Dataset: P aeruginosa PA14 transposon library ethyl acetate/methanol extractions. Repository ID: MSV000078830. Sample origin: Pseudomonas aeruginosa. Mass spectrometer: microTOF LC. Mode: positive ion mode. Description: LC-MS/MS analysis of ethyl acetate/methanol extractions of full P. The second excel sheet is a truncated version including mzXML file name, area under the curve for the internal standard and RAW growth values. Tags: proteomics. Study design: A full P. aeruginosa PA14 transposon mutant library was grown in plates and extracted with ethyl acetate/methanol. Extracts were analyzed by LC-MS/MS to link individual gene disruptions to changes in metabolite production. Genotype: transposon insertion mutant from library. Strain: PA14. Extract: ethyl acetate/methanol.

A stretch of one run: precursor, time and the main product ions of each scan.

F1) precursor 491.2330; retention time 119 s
229.156 : 100, 244.127 : 77, 182.046 : 61, 217.134 : 50,
171.075 : 47, 341.184 : 44, 120.083 : 27, 121.085 : 23,
245.129 : 21, 215.138 : 20, 258.154 : 19, 342.179 : 19,
231.095 : 18, 160.037 : 18, 263.071 : 16, 151.087 : 16,
86.096 : 14, 183.146 : 14, 115.088 : 14, 392.174 : 13,
489.265 : 13, 209.088 : 12, 218.126 : 12, 253.117 : 12,
197.054 : 12, 153.068 : 11, 181.097 : 11, 148.044 : 11,
376.217 : 11, 70.066 : 10, 88.041 : 10, 98.065 : 10,
230.142 : 10, 102.050 : 10, 198.084 : 10, 247.120 : 10

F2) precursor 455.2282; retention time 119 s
215.139 : 100, 195.072 : 13, 241.081 : 12, 292.128 : 10,
216.138 : 9, 399.208 : 8, 86.100 : 8, 226.160 : 7,
227.120 : 7, 303.090 : 7, 117.072 : 7, 245.103 : 7,
351.669 : 7, 169.136 : 6, 227.024 : 6, 284.153 : 6,
213.088 : 6, 350.654 : 6, 102.056 : 6, 211.148 : 6,
337.097 : 6, 338.116 : 6, 395.054 : 6, 179.078 : 5,
208.103 : 5, 244.129 : 5, 84.062 : 5, 181.105 : 5,
408.134 : 5, 236.102 : 5, 401.273 : 5, 101.067 : 5,
212.150 : 5, 217.122 : 4, 238.154 : 4, 246.112 : 4

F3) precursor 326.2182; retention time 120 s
213.125 : 100, 116.072 : 30, 70.066 : 18, 185.158 : 14,
214.123 : 10, 190.031 : 10, 183.150 : 9, 208.103 : 9,
229.152 : 8, 114.092 : 8, 140.068 : 7, 86.096 : 7,
163.051 : 7, 101.029 : 6, 184.147 : 6, 72.084 : 6,
146.060 : 6, 215.132 : 6, 255.130 : 6, 99.027 : 6,
129.112 : 6, 222.115 : 6, 206.140 : 6, 109.036 : 5,
124.078 : 5, 269.039 : 5, 241.054 : 5, 298.074 : 5,
157.076 : 5, 180.044 : 5, 181.102 : 5, 211.134 : 5,
297.186 : 5, 214.188 : 5, 227.121 : 5, 98.059 : 4

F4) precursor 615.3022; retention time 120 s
247.112 : 100, 248.115 : 16, 209.094 : 12, 229.156 : 12,
369.176 : 12, 181.100 : 11, 249.108 : 11, 258.109 : 9,
240.134 : 9, 466.232 : 9, 212.106 : 7, 133.030 : 6,
222.124 : 6, 339.204 : 6, 370.179 : 6, 351.168 : 5,
150.060 : 5, 241.085 : 5, 230.111 : 5, 324.221 : 5,
407.195 : 5, 70.069 : 5, 359.918 : 5, 352.131 : 4,
368.173 : 4, 358.159 : 4, 168.104 : 4, 195.087 : 4,
386.171 : 4, 286.137 : 4, 167.085 : 3, 217.114 : 3,
323.168 : 3, 342.172 : 3, 387.168 : 3, 398.140 : 3

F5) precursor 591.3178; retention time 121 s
189.083 : 100, 217.082 : 96, 129.103 : 67, 229.119 : 63,
207.099 : 52, 330.166 : 48, 86.096 : 41, 157.099 : 39,
274.102 : 35, 286.106 : 31, 417.206 : 30, 304.115 : 29,
106.050 : 23, 215.134 : 21, 322.137 : 19, 373.170 : 16,
399.189 : 15, 387.176 : 14, 313.171 : 14, 300.091 : 12,
184.060 : 12, 198.129 : 12, 202.051 : 12, 244.156 : 12,
440.256 : 12, 526.275 : 11, 74.064 : 11, 171.069 : 11,
201.113 : 11, 252.165 : 11, 187.160 : 10, 305.138 : 10,
329.036 : 10, 329.209 : 10, 349.159 : 10, 458.208 : 10

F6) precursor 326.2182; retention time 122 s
213.125 : 100, 116.072 : 26, 86.097 : 21, 183.149 : 15,
229.157 : 14, 70.069 : 11, 215.139 : 8, 214.125 : 7,
190.032 : 7, 185.161 : 6, 276.174 : 5, 166.102 : 4,
321.198 : 4, 72.081 : 3, 241.145 : 3, 117.075 : 3,
119.053 : 3, 129.112 : 3, 160.078 : 3, 180.112 : 3,
156.000 : 3, 135.090 : 3, 259.157 : 3, 272.132 : 3,
100.026 : 3, 169.105 : 3, 83.060 : 3, 201.129 : 3,
299.132 : 3, 164.095 : 2, 186.133 : 2, 144.065 : 2,
170.068 : 2, 171.067 : 2, 211.149 : 2, 122.070 : 2

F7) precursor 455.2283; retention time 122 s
215.137 : 100, 241.078 : 24, 216.145 : 22, 70.066 : 18,
195.076 : 18, 245.118 : 13, 169.133 : 12, 320.121 : 10,
84.042 : 9, 211.138 : 8, 197.130 : 6, 91.051 : 6,
244.163 : 6, 294.158 : 6, 213.093 : 6, 140.084 : 6,
185.168 : 6, 182.094 : 5, 183.125 : 5, 346.193 : 5,
212.095 : 5, 284.122 : 5, 150.070 : 5, 188.072 : 5,
242.086 : 5, 202.052 : 5, 255.091 : 5, 314.211 : 5,
339.196 : 5, 382.201 : 5, 243.138 : 5, 153.100 : 4,
181.098 : 4, 229.162 : 4, 404.179 : 4, 102.057 : 4

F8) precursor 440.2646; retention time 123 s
212.104 : 100, 196.061 : 43, 211.142 : 41, 230.115 : 38,
167.079 : 30, 183.150 : 26, 229.154 : 26, 327.172 : 25,
213.088 : 22, 300.172 : 17, 197.129 : 16, 326.217 : 16,
244.163 : 15, 171.072 : 13, 245.120 : 13, 328.170 : 13,
86.094 : 12, 116.072 : 12, 122.056 : 11, 199.109 : 11,
197.054 : 10, 70.066 : 10, 169.143 : 10, 184.104 : 9,
255.121 : 9, 309.154 : 9, 310.141 : 9, 423.131 : 9,
318.167 : 9, 195.071 : 9, 228.959 : 9, 178.099 : 9,
120.092 : 8, 265.091 : 8, 343.211 : 8, 134.077 : 8

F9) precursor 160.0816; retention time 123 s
143.064 : 100, 117.056 : 73, 130.063 : 67, 90.050 : 40,
142.060 : 36, 92.048 : 32, 132.072 : 32

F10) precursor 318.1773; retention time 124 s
300.173 : 100, 147.112 : 32, 84.079 : 29, 227.116 : 27,
125.070 : 21, 153.102 : 17, 244.167 : 17, 70.065 : 16,
199.114 : 15, 130.082 : 15, 255.116 : 14, 217.127 : 14,
170.060 : 13, 158.060 : 13, 135.092 : 12, 181.095 : 12,
272.142 : 12, 228.124 : 12, 316.120 : 12, 282.159 : 11,
119.067 : 10, 301.164 : 10, 193.066 : 9, 173.130 : 9,
99.091 : 9, 152.076 : 9, 203.118 : 8, 283.134 : 8,
178.099 : 8, 208.103 : 8, 235.084 : 8, 151.071 : 7,
226.175 : 7, 254.133 : 7, 284.197 : 7, 87.057 : 7

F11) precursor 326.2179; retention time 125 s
213.124 : 100, 183.150 : 66, 185.164 : 45, 116.071 : 40,
86.098 : 33, 70.066 : 27, 229.152 : 25, 208.110 : 18,
276.176 : 12, 211.139 : 11, 321.184 : 11, 181.101 : 11,
215.134 : 11, 217.117 : 8, 98.059 : 8, 207.107 : 7,
155.109 : 7, 292.096 : 7, 120.078 : 7, 214.118 : 7,
277.181 : 6, 144.064 : 6, 191.105 : 6, 209.093 : 6,
180.112 : 6, 85.041 : 6, 184.155 : 6, 205.098 : 6,
212.141 : 6, 196.062 : 5, 230.157 : 5, 252.145 : 5,
123.064 : 5, 236.103 : 5, 244.123 : 5, 294.191 : 5

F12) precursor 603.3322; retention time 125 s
244.131 : 100, 197.128 : 19, 147.079 : 13, 245.131 : 11,
261.126 : 9, 227.102 : 6, 136.077 : 5, 233.127 : 5,
407.191 : 4, 169.135 : 4, 457.238 : 3, 342.182 : 3,
504.252 : 3, 360.203 : 3, 198.129 : 3, 217.082 : 2,
346.122 : 2, 489.231 : 2, 406.720 : 2, 382.425 : 1,
453.879 : 1, 126.052 : 1, 243.136 : 1, 412.706 : 1,
475.700 : 1, 361.206 : 1, 441.231 : 1, 72.083 : 1,
91.051 : 1, 148.064 : 1, 244.222 : 1, 284.111 : 1,
327.170 : 1, 196.160 : 1, 379.178 : 1, 98.059 : 1
